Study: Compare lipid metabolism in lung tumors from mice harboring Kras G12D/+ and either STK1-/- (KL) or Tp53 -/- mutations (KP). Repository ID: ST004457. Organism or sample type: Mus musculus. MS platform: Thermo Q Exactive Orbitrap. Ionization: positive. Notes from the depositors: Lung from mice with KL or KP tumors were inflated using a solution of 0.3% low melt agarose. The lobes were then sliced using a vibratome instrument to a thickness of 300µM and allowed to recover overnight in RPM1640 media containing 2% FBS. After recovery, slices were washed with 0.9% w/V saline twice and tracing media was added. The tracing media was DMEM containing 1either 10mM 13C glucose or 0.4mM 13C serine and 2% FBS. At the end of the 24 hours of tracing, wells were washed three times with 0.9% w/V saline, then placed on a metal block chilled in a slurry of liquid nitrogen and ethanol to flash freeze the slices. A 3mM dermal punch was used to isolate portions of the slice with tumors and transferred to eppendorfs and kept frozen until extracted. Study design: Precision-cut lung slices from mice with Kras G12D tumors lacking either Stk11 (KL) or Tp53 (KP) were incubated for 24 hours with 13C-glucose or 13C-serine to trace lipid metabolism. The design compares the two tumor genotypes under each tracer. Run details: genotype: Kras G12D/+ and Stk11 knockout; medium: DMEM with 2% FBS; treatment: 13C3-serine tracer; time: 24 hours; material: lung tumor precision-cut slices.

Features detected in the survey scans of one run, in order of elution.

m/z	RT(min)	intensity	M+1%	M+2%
1445.114	12.52	6.4e5	-	-
1134.789	12.52	6.0e5	-	-
698.510	12.52	4.7e5	-	-
829.678	12.52	3.1e6	61	19
537.535	12.52	2.5e6	53	-
1514.147	12.52	2.0e6	65	52
858.598	12.52	1.8e6	42	-
653.550	12.52	1.2e6	-	-
816.551	12.52	1.1e6	62	-
692.559	12.52	8.2e5	-	-
841.577	12.52	7.8e5	-	-
765.680	12.53	2.1e6	-	-
1528.127	12.53	6.5e5	-	-
575.503	12.53	6.1e5	-	-
746.594	12.54	3.3e6	-	-
1499.213	12.54	2.6e6	97	47
764.559	12.54	2.4e6	58	-
971.722	12.54	1.7e6	44	-
1512.135	12.54	1.6e6	-	-
1494.185	12.54	1.3e6	80	50
1497.198	12.54	1.3e6	84	-
1513.185	12.54	9.9e5	-	-
859.797	12.54	7.2e5	-	-
1560.199	12.54	6.1e5	-	-
1673.227	12.54	6.0e5	-	-
1550.233	12.54	5.8e5	-	-
1589.225	12.54	5.7e5	-	-
826.677	12.54	5.1e5	-	-
1488.175	12.54	5.1e5	-	-
1470.087	12.55	1.1e6	97	82
798.582	12.55	1.0e6	-	-
1502.153	12.55	6.5e5	-	-
843.584	12.55	5.2e5	-	-
684.203	12.56	3.5e6	67	32
778.576	12.56	2.5e6	50	-
1422.126	12.56	2.0e6	69	39
813.769	12.56	1.2e6	-	-
1497.107	12.56	1.1e6	-	-
1462.159	12.56	7.8e5	116	-
1420.111	12.56	7.1e5	85	-
